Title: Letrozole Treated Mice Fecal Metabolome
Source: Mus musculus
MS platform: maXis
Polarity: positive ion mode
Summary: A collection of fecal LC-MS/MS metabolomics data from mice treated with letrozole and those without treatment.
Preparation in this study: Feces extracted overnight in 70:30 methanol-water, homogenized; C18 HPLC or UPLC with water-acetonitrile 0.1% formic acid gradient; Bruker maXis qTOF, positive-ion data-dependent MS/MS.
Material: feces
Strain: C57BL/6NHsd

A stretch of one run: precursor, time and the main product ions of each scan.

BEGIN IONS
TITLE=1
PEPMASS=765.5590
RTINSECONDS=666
115.0714 48
117.0867 100
133.0823 20
157.1192 89
175.1283 64
197.1148 17
233.1720 49
234.1721 19
291.2159 32
377.2159 15
END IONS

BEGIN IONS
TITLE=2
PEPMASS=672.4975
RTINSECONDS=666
99.0766 31
115.0713 41
117.0863 69
157.1218 36
175.1298 100
233.1721 60
291.2122 46
447.2946 30
477.3007 38
651.4279 28
END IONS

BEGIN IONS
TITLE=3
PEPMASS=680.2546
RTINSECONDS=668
175.1273 2
337.1025 39
338.1068 9
365.1342 100
366.1366 19
367.1421 2
677.4578 7
677.7910 9
678.1263 6
678.4595 3
END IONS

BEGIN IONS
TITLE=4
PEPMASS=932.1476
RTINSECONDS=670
117.0879 29
175.1291 33
215.1607 27
233.1716 28
244.1634 29
621.4115 29
929.1667 70
929.6680 100
930.1766 28
932.1452 78
END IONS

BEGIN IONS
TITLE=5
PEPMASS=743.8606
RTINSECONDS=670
115.0710 64
117.0866 52
157.1184 59
175.1293 100
186.1196 73
233.1755 91
244.1651 52
447.2958 68
563.3718 61
679.4572 72
END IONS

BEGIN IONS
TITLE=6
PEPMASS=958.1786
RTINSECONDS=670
117.0871 18
157.1178 12
215.1709 9
233.1791 16
291.2144 12
513.3977 11
514.3972 29
557.4099 13
734.5529 11
958.1782 100
END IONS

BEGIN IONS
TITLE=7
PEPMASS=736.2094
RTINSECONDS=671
117.0877 84
157.1197 73
175.1294 93
186.1219 21
226.9476 42
233.1711 100
244.1661 20
291.2155 31
302.2022 19
349.2519 19
END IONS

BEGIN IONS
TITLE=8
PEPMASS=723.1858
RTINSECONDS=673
99.0767 20
115.0713 30
117.0885 46
157.1186 45
175.1278 100
226.9544 17
233.1735 25
234.1757 18
291.2177 19
337.1006 32
END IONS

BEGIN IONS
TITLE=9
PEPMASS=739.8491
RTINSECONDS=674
115.0706 46
117.0876 88
157.1176 78
175.1294 100
233.1727 99
447.2910 36
505.3338 43
621.4177 46
679.4615 42
737.5101 41
END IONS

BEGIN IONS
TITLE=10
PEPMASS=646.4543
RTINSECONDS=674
117.0878 23
157.1189 17
175.1299 25
186.1197 12
233.1726 16
337.1028 100
389.2488 27
447.2907 20
505.3345 14
563.3784 20
END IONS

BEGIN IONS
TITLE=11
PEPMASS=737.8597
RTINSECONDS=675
87.0393 23
99.0757 27
115.0707 27
117.0862 100
157.1182 44
175.1294 89
233.1717 86
291.2128 35
389.2495 26
447.2886 23
END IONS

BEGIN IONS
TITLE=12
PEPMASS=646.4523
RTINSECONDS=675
117.0860 22
175.1290 29
215.1439 13
233.1724 24
337.1017 100
438.2874 15
447.2893 18
505.3345 19
563.3732 20
621.4174 18
END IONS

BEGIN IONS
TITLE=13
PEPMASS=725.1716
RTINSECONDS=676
115.0717 33
117.0865 100
157.1194 55
175.1295 65
186.1192 65
233.1746 46
391.2299 29
651.4292 32
679.4694 32
709.4738 33
END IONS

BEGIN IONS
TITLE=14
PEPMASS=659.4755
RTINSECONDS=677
117.0865 84
157.1174 39
175.1288 100
186.1197 27
233.1716 68
375.2331 32
433.2766 26
447.2926 38
491.3153 36
505.3306 39
END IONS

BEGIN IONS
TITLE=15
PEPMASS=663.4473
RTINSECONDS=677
117.0878 54
175.1287 44
226.9479 34
233.1748 36
291.2145 33
433.2745 46
447.2953 37
460.7944 35
621.4097 32
663.4472 100
END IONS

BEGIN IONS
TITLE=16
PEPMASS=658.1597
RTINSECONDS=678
117.0869 53
175.1286 100
186.1224 39
233.1704 68
291.2157 32
389.2506 32
433.2769 32
447.2942 48
505.3387 50
549.3590 33
END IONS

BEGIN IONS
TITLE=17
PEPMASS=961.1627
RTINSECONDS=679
186.1211 21
233.1738 22
513.3854 26
557.4163 21
737.5055 18
795.5455 18
958.1834 100
958.6793 62
959.1901 50
961.1603 64
END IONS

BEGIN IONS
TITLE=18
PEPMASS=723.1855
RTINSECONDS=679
99.0754 27
115.0718 60
117.0861 89
157.1171 83
175.1293 100
197.1117 29
233.1717 98
291.2148 31
439.2718 26
447.2915 34
END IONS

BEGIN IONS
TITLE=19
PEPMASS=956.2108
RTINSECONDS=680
101.0903 34
115.0699 40
157.1155 41
175.1306 77
233.1726 62
244.1611 53
273.1840 52
291.2153 42
513.3948 33
956.2159 100
END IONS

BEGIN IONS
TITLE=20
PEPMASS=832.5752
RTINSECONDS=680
115.0719 64
117.0846 57
157.1195 76
175.1300 58
215.1561 19
233.1729 100
291.2137 16
737.5208 15
830.2459 21
830.5869 31
END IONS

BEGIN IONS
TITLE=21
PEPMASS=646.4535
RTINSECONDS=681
117.0873 61
175.1282 41
233.1718 78
337.1028 100
389.2521 42
409.2661 28
447.2902 74
505.3329 53
563.3755 32
621.4185 40
END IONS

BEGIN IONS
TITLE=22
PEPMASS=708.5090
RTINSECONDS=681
117.0877 11
157.1181 6
175.1298 13
233.1740 11
291.2132 6
365.1344 100
366.1384 26
367.1394 3
505.3356 4
621.4254 3
END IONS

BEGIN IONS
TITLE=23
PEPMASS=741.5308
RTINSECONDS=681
99.0753 36
115.0724 66
117.0867 69
157.1190 100
175.1296 85
233.1716 58
447.2951 40
505.3305 48
679.4548 44
737.4974 62
END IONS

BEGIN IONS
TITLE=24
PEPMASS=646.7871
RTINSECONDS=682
117.0866 18
157.1186 16
175.1293 27
233.1718 25
337.1031 100
389.2507 24
447.2928 25
505.3316 33
563.3759 22
621.4180 17
END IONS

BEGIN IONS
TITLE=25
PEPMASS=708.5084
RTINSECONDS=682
115.0722 5
117.0863 5
157.1172 7
175.1298 15
233.1710 11
365.1348 100
366.1366 21
367.1390 4
446.2817 4
447.2930 4
END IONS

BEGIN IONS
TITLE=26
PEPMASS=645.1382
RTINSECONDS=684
117.0875 97
157.1186 48
175.1311 62
186.1221 60
233.1730 74
389.2528 77
447.2939 100
505.3351 86
563.3830 64
621.4197 82
END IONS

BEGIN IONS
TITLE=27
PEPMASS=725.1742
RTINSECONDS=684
99.0765 29
115.0700 39
117.0883 71
157.1198 57
175.1296 61
233.1723 100
291.2179 49
497.3194 30
505.3307 46
563.3761 38
END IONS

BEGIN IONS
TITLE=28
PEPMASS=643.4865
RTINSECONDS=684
115.0726 31
117.0871 73
157.1177 34
175.1296 72
233.1716 67
389.2508 66
447.2934 100
505.3333 81
563.3766 52
621.4185 66
END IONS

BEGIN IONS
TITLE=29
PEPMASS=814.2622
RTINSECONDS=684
115.0709 44
117.0871 72
133.0844 19
157.1174 56
175.1315 100
215.1470 14
233.1722 92
291.2110 15
349.2537 17
365.1305 15
END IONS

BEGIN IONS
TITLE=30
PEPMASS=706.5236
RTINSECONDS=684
117.0866 13
157.1201 10
175.1306 16
186.1230 4
226.9492 5
233.1730 13
291.2159 7
365.1366 100
366.1387 17
463.2809 4
END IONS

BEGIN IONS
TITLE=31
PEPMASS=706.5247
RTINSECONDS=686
115.0706 6
117.0867 9
157.1187 7
175.1281 24
233.1738 14
291.2168 6
365.1359 100
366.1396 26
447.2936 5
463.2884 5
END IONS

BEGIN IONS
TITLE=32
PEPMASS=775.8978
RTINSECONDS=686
99.0761 23
117.0869 58
118.0910 20
157.1172 38
175.1290 100
197.1119 20
215.1413 25
233.1717 42
291.2141 59
496.3315 21
END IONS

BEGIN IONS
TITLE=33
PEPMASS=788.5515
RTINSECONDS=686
115.0722 25
117.0874 87
157.1170 47
175.1306 100
215.1592 18
233.1733 73
291.2136 19
339.2317 19
445.2338 36
505.3388 21
END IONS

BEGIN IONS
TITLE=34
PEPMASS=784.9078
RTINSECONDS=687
87.0403 26
115.0723 45
117.0873 46
157.1193 67
175.1292 100
233.1750 61
291.2140 30
337.1048 43
445.2247 28
563.3677 25
END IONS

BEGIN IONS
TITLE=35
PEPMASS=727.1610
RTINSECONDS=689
115.0707 63
117.0861 93
157.1189 65
175.1304 100
177.1133 52
233.1705 84
439.2780 50
449.2691 48
563.3735 48
727.1655 91
END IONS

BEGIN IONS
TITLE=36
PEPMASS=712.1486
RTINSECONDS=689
117.0881 38
157.1182 50
175.1289 37
233.1722 44
365.1337 40
446.2795 30
447.2928 24
505.3387 21
679.4486 25
712.1500 100
END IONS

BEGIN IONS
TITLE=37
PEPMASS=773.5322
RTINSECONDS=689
99.0767 34
115.0719 41
117.0866 81
157.1174 36
175.1297 100
226.9481 26
233.1710 45
349.2643 23
419.2607 20
723.4788 24
END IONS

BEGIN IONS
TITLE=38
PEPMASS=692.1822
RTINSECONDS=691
115.0728 54
117.0877 100
157.1201 62
175.1292 98
226.9516 50
233.1731 74
244.1640 39
389.2512 52
477.3033 42
679.4632 44
END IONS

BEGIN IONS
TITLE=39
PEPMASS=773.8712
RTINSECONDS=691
115.0716 29
117.0866 83
157.1193 63
175.1302 100
186.1210 23
206.1352 21
215.1590 22
226.9480 34
233.1732 96
563.3875 24
END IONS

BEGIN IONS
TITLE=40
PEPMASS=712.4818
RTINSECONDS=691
117.0862 86
133.0825 55
157.1195 72
175.1295 78
233.1730 81
244.1641 53
367.1374 49
447.2924 66
621.4155 53
712.4832 100
END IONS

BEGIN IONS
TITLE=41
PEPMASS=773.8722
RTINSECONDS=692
115.0723 45
117.0883 81
157.1203 48
175.1293 100
233.1722 61
291.2161 32
302.2048 26
447.2946 28
505.3396 23
753.5083 23
END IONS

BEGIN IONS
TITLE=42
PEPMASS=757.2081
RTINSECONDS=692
115.0714 25
117.0870 76
159.1352 27
175.1301 71
233.1746 100
244.1649 25
291.2160 28
445.2297 53
447.2965 28
563.3768 35
END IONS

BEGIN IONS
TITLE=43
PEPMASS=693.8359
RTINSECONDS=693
115.0709 51
117.0871 77
157.1197 97
175.1299 100
233.1705 97
419.2589 42
447.2909 41
593.3935 34
651.4336 38
679.4632 46
END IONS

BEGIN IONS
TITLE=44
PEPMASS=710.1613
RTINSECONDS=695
117.0869 21
157.1186 15
175.1295 22
233.1718 25
365.1335 100
366.1382 31
389.2482 9
446.2831 8
447.2893 9
679.4600 9
END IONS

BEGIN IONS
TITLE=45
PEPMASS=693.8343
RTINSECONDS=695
117.0875 47
157.1167 53
175.1299 100
233.1722 98
389.2517 44
447.2905 37
477.3038 34
563.3738 29
593.3787 27
621.4117 34
END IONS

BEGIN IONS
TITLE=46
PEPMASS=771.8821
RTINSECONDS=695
99.0758 35
115.0700 40
117.0866 100
133.0820 30
157.1188 60
175.1308 90
233.1719 92
291.2128 29
505.3388 20
738.5004 20
END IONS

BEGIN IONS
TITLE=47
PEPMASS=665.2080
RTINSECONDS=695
115.0717 41
117.0875 61
157.1188 46
175.1284 48
226.9477 100
233.1726 50
337.1093 31
621.4194 21
662.7776 40
663.1152 36
END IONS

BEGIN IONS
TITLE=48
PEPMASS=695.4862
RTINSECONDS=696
115.0728 46
117.0867 100
157.1188 73
175.1302 79
186.1195 54
233.1731 98
291.2146 49
419.2583 45
477.3025 51
505.3308 45
END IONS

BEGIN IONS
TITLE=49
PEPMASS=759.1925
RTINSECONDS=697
115.0711 22
117.0859 70
133.0828 27
157.1209 31
175.1304 87
215.1604 22
233.1723 100
387.2305 18
505.3363 19
737.4985 27
END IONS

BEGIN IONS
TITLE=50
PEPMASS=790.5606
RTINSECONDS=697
99.0767 36
115.0707 56
117.0868 100
159.1334 38
175.1292 86
215.1599 42
233.1784 81
291.2055 41
447.2892 45
788.5446 46
END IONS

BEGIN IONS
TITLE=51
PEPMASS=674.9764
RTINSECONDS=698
115.0727 4
117.0873 9
157.1169 5
175.1290 10
226.9491 10
233.1745 7
291.2142 7
337.1019 42
365.1340 100
447.2840 4
END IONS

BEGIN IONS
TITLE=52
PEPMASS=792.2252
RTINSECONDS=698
115.0714 36
117.0872 22
157.1190 31
175.1300 36
233.1711 26
420.8892 21
789.5247 70
789.8633 100
790.1944 73
790.5312 41
END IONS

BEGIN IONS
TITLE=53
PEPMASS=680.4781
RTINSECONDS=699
99.0744 2
117.0858 3
175.1295 4
233.1728 3
337.1033 49
338.1057 11
365.1344 100
366.1385 22
367.1414 4
505.3286 2
END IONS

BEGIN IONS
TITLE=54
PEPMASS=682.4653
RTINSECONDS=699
175.1295 4
233.1706 3
337.1037 48
338.1066 19
365.1353 100
366.1384 32
367.1393 9
505.3291 3
679.4594 3
682.4642 12
END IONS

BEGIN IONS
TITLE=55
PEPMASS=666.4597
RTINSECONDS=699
117.0852 75
133.0829 40
175.1307 65
226.9480 58
233.1722 100
291.2181 62
337.1016 41
447.2915 80
563.3714 37
621.4155 47
END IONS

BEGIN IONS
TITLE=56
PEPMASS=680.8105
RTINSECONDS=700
117.0874 3
157.1203 2
175.1301 3
233.1730 3
337.1032 46
338.1066 9
365.1342 100
366.1381 27
367.1391 4
447.2920 2
END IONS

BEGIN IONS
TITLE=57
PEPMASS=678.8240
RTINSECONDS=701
117.0865 5
175.1290 5
233.1711 4
337.1030 52
338.1061 10
365.1339 100
366.1370 20
433.2724 2
549.3581 2
665.4451 2
END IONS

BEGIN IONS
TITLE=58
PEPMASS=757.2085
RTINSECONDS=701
115.0702 40
117.0858 72
157.1189 64
159.1342 28
175.1301 100
186.1208 27
233.1721 98
291.2164 42
445.2320 28
447.2918 31
END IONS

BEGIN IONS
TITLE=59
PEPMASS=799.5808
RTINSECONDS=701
115.0712 32
117.0865 52
157.1181 44
175.1316 95
233.1716 100
291.2121 32
389.2549 26
429.2723 21
447.2886 27
737.5050 29
END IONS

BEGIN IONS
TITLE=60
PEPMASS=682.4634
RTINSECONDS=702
117.0865 6
175.1292 4
233.1719 3
337.1017 54
338.1055 21
365.1335 100
366.1369 42
447.2883 3
679.4605 4
682.4601 12
END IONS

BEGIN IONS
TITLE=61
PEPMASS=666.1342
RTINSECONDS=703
117.0862 95
157.1167 42
175.1317 100
233.1708 89
291.2138 41
389.2515 42
447.2852 47
505.3361 70
563.3771 39
621.4122 54
END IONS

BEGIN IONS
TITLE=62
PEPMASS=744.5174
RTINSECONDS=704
99.0768 41
117.0853 67
147.0979 42
157.1186 92
175.1278 100
226.9482 38
233.1730 80
291.2142 75
419.2605 47
565.3524 40
END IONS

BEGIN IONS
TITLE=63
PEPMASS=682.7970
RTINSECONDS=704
117.0857 8
233.1715 6
337.1020 42
338.1054 20
365.1336 100
366.1379 35
367.1456 7
607.4020 5
679.4568 5
682.7943 12
END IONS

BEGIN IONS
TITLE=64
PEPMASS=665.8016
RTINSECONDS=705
117.0863 88
175.1295 79
186.1220 64
233.1723 81
273.1828 43
389.2477 72
447.2902 100
505.3319 43
563.3715 58
621.4172 58
END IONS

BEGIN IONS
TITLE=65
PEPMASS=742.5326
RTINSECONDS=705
99.0774 29
115.0711 63
117.0878 57
157.1176 68
175.1295 100
233.1730 81
234.1731 29
291.2192 38
331.2237 28
739.4814 32
END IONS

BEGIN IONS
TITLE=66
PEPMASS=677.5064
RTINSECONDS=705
115.0711 3
117.0875 5
175.1297 5
233.1742 4
337.1027 46
338.1056 8
365.1340 100
366.1367 16
433.2769 3
447.2961 4
END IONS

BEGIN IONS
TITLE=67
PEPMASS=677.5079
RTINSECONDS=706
117.0861 5
157.1185 5
175.1290 6
233.1712 5
337.1040 43
338.1063 6
365.1344 100
366.1386 17
389.2468 3
447.2870 3
END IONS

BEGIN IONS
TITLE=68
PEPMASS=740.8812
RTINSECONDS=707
99.0768 30
117.0868 86
157.1176 55
159.1335 53
175.1295 91
177.1108 48
233.1709 100
291.2133 40
447.3083 27
737.4944 28
END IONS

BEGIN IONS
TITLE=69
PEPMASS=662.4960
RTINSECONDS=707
117.0867 78
157.1180 53
175.1292 98
233.1733 100
291.2102 40
389.2526 62
447.2924 75
505.3351 34
563.3765 50
621.4172 50
END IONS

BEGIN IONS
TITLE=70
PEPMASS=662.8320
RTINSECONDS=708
117.0871 100
157.1193 54
175.1283 90
233.1721 83
291.2134 50
389.2513 75
447.2903 79
505.3303 54
563.3838 59
621.4135 53
END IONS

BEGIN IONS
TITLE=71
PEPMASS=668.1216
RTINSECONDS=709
186.1223 41
233.1714 51
389.2482 44
409.2649 44
438.2882 44
447.2944 65
505.3291 50
563.3722 44
621.4221 50
668.1202 100
END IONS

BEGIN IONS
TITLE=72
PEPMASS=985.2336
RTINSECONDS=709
99.0750 33
117.0870 32
157.1196 31
159.1339 39
175.1288 100
233.1692 77
302.2009 32
331.2217 39
621.4355 35
985.2260 59
END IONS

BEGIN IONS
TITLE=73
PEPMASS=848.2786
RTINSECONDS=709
87.0414 29
99.0758 33
115.0706 28
117.0864 60
159.1338 23
175.1276 100
226.9447 22
233.1730 55
291.2126 41
349.2589 27
END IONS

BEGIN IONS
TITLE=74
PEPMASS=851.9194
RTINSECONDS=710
117.0884 63
157.1182 82
175.1307 73
177.1075 27
188.0948 25
233.1707 100
281.1797 22
291.2175 28
849.6081 33
851.9265 43
END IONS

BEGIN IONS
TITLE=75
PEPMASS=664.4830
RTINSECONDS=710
117.0872 97
157.1187 41
175.1295 90
233.1722 96
389.2508 80
409.2674 39
447.2916 100
505.3334 56
563.3726 45
621.4178 59
END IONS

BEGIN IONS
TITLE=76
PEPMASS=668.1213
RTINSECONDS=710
117.0878 42
175.1305 47
226.9490 43
233.1716 62
438.2856 45
447.2919 71
467.3064 41
505.3314 64
621.4208 46
668.1227 100
END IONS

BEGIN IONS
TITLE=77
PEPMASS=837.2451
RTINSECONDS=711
99.0751 38
115.0705 42
117.0878 100
157.1188 70
175.1295 91
176.1308 31
233.1706 75
291.2169 50
349.2520 39
837.2377 47
END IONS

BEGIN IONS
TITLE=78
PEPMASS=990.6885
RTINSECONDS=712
99.0783 16
273.1830 19
621.4153 17
737.4931 19
987.1961 21
987.2307 21
987.7065 100
988.2068 62
988.7162 24
990.6799 43
END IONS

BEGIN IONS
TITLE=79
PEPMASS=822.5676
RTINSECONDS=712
99.0761 35
115.0702 88
117.0855 81
157.1185 74
175.1278 87
186.1196 38
233.1726 100
234.1749 29
291.2142 32
822.5774 34
END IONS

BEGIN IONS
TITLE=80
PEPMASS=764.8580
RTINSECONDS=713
99.0762 53
175.1286 100
186.1190 63
233.1703 77
291.2137 51
302.2080 48
447.2877 50
467.3053 57
679.4590 50
764.8551 80
END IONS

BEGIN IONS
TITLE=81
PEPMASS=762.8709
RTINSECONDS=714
117.0865 57
157.1186 46
175.1286 68
186.1205 45
233.1712 100
621.4131 44
679.4589 45
737.5001 39
760.1717 65
760.5065 94
END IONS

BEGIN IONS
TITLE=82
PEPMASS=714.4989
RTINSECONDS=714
99.0768 30
115.0707 44
117.0856 98
157.1196 36
175.1286 100
233.1701 76
291.2161 32
447.2860 33
651.4326 30
709.4666 34
END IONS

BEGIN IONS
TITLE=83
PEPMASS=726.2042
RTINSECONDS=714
115.0735 22
117.0863 47
157.1194 69
175.1286 57
215.1614 39
233.1717 100
291.2168 36
447.2869 25
621.4157 27
679.4519 24
END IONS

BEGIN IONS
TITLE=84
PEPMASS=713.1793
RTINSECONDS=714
99.0761 59
115.0717 40
117.0842 54
157.1179 33
175.1294 100
186.1207 36
233.1679 48
291.2120 34
477.2980 29
679.4612 28
END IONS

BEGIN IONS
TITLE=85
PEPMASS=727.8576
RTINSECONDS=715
99.0785 32
115.0701 37
117.0869 79
157.1190 62
175.1290 94
191.1277 25
233.1714 100
291.2148 58
292.2198 30
447.2863 57
END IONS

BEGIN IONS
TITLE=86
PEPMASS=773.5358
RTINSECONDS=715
117.0867 66
157.1194 71
175.1310 100
226.9500 39
233.1701 66
291.2156 65
362.9254 36
483.3102 34
621.4225 34
679.4645 39
END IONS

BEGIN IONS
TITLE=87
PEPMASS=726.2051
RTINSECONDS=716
99.0777 31
115.0718 45
117.0870 100
157.1202 71
175.1299 86
215.1587 33
233.1728 99
463.2878 35
505.3342 32
695.4530 30
END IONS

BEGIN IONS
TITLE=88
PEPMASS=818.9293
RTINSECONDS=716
115.0699 47
117.0862 58
157.1188 64
175.1265 100
206.1379 23
215.1651 30
233.1698 82
273.1829 20
291.2145 39
429.2705 27
END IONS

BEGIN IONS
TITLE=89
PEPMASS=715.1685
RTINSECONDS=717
115.0701 39
117.0865 77
157.1176 43
175.1312 90
233.1729 100
291.2163 50
477.2989 53
535.3460 67
563.3872 51
651.4319 41
END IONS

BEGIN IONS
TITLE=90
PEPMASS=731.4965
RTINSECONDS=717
117.0875 54
157.1195 25
175.1292 77
215.1465 29
233.1716 93
291.2209 28
405.2471 27
447.2921 32
621.4191 26
731.5012 100
END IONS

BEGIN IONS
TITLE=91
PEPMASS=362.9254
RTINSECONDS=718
90.9720 17
105.0295 100
106.0269 7
163.0706 23
164.0767 8
227.0226 5
243.1006 10
333.1693 7
END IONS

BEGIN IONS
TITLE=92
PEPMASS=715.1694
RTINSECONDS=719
117.0861 99
175.1303 100
233.1725 95
447.2928 50
482.3169 42
563.3799 48
593.3809 51
621.4119 50
679.4670 67
709.4822 44
END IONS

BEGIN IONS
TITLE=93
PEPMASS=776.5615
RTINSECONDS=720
99.0763 27
101.0922 21
115.0715 34
117.0876 47
175.1286 69
226.9509 64
233.1705 100
244.1660 23
621.4177 22
774.8569 22
END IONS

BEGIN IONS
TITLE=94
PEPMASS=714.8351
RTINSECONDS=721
99.0763 41
115.0701 50
117.0874 97
157.1191 43
175.1308 100
186.1208 41
233.1742 63
447.2925 46
621.4202 41
679.4595 43
END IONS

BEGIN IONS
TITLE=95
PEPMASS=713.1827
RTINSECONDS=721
115.0711 32
117.0871 53
157.1197 67
175.1294 100
186.1208 49
215.1436 28
233.1750 82
291.2188 46
477.3051 31
505.3409 27
END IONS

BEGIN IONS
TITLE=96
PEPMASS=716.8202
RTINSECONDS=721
117.0887 35
157.1186 25
175.1319 35
215.1590 20
233.1717 53
419.2595 26
447.2913 25
453.2988 20
679.4619 23
716.8215 100
END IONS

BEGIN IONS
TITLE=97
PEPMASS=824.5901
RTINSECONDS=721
99.0762 27
115.0715 48
117.0877 100
157.1202 39
175.1314 58
197.1116 30
233.1711 82
821.9050 27
822.2266 46
822.5732 29
END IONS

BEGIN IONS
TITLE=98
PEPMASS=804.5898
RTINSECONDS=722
99.0787 50
115.0693 34
117.0864 60
133.0833 55
157.1165 42
175.1289 100
197.1127 24
226.9500 25
233.1726 83
679.4635 26
END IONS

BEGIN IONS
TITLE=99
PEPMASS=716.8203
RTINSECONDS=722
115.0714 41
117.0860 44
175.1306 70
233.1758 63
419.2567 34
447.2935 56
535.3403 40
563.3764 51
621.4187 39
716.8206 100
END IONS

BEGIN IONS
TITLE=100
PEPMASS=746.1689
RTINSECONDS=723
117.0859 68
157.1161 52
159.1325 30
226.9484 40
233.1754 41
302.2058 27
381.2369 27
563.3751 29
621.4207 32
746.1711 100
END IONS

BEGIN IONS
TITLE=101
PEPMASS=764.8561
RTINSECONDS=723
115.0722 61
157.1195 87
175.1320 72
233.1692 73
273.1869 66
291.2168 62
438.2828 73
447.2910 100
737.5070 96
764.8497 64
END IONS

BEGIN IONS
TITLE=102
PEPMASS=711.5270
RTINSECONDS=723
115.0701 35
117.0871 100
157.1200 58
175.1300 96
186.1208 33
233.1701 80
291.2141 35
365.1356 68
366.1366 81
709.4736 32
END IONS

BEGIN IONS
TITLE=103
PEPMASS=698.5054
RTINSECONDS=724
115.0709 31
117.0864 100
175.1294 60
215.1644 27
233.1710 46
362.9188 28
438.7885 28
491.3246 43
607.4005 26
621.4295 28
END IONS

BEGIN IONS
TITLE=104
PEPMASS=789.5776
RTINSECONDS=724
99.0768 35
115.0711 86
117.0883 71
157.1183 33
159.1320 23
175.1292 100
233.1702 34
291.2156 34
432.2659 25
445.2307 32
END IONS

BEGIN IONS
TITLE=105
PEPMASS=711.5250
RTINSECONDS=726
117.0865 52
157.1186 34
175.1291 100
233.1714 45
365.1346 94
366.1359 81
367.1389 29
389.2475 28
505.3306 35
679.4592 37
END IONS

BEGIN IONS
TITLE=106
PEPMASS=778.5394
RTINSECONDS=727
99.0752 37
115.0705 30
117.0858 100
157.1191 64
175.1282 64
226.9516 24
233.1714 82
447.2969 31
723.4915 24
753.4926 34
END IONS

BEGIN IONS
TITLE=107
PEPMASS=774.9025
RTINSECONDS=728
99.0750 25
101.0908 29
117.0864 65
157.1168 61
175.1301 100
197.1097 28
226.9473 35
233.1685 79
234.1785 26
667.4316 25
END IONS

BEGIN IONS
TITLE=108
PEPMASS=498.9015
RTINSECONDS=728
90.9712 11
147.0125 7
158.9635 31
162.0448 6
226.9493 100
283.8130 8
303.9712 9
337.0996 8
365.1351 46
497.2676 7
END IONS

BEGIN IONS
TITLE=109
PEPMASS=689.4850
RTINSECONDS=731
115.0698 26
117.0871 26
175.1296 53
233.1757 39
447.2959 12
509.2946 16
686.8001 34
687.1371 100
687.4728 34
687.7999 12
END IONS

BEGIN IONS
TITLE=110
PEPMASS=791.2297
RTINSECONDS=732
99.0754 37
117.0868 91
147.0975 18
157.1191 38
175.1297 76
177.1083 18
233.1736 100
244.1646 20
291.2129 20
621.4135 18
END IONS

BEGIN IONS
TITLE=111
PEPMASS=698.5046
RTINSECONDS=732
115.0708 46
117.0875 100
157.1209 72
175.1300 99
186.1221 44
233.1720 90
389.2494 36
447.2941 42
621.4189 49
665.4456 44
END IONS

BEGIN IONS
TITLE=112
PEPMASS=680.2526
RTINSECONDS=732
87.0404 2
115.0718 2
117.0877 3
233.1738 3
337.1014 50
338.1053 8
365.1332 100
366.1368 25
367.1396 3
447.2892 2
END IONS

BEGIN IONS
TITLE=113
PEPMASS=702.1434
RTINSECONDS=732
117.0853 31
175.1283 42
186.1199 38
226.9478 36
233.1722 42
430.9137 24
433.2754 35
447.2893 39
665.4462 27
702.1429 100
END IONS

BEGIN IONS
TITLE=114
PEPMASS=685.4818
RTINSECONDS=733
117.0869 67
175.1273 100
186.1192 53
233.1715 67
389.2497 66
447.2913 79
505.3305 48
563.3771 74
621.4158 58
679.4578 75
END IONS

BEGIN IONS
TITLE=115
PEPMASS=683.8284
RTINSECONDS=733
117.0877 39
175.1307 79
233.1723 46
337.1017 63
338.1054 41
365.1338 100
366.1382 100
447.2887 46
621.4161 40
679.4620 44
END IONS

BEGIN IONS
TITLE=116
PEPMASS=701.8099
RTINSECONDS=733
117.0874 48
157.1190 25
175.1308 50
179.1150 19
226.9499 28
233.1733 34
433.2738 24
447.2921 24
489.3139 20
701.8107 100
END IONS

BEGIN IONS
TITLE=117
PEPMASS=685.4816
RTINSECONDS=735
117.0880 51
157.1195 77
175.1292 81
186.1190 42
233.1720 99
291.2129 47
389.2474 69
447.2922 100
505.3326 57
679.4594 67
END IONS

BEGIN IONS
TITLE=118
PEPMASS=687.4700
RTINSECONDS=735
117.0855 52
157.1206 45
175.1284 39
233.1725 83
389.2451 40
447.2871 44
505.3289 50
621.4213 63
679.4594 40
687.4725 100
END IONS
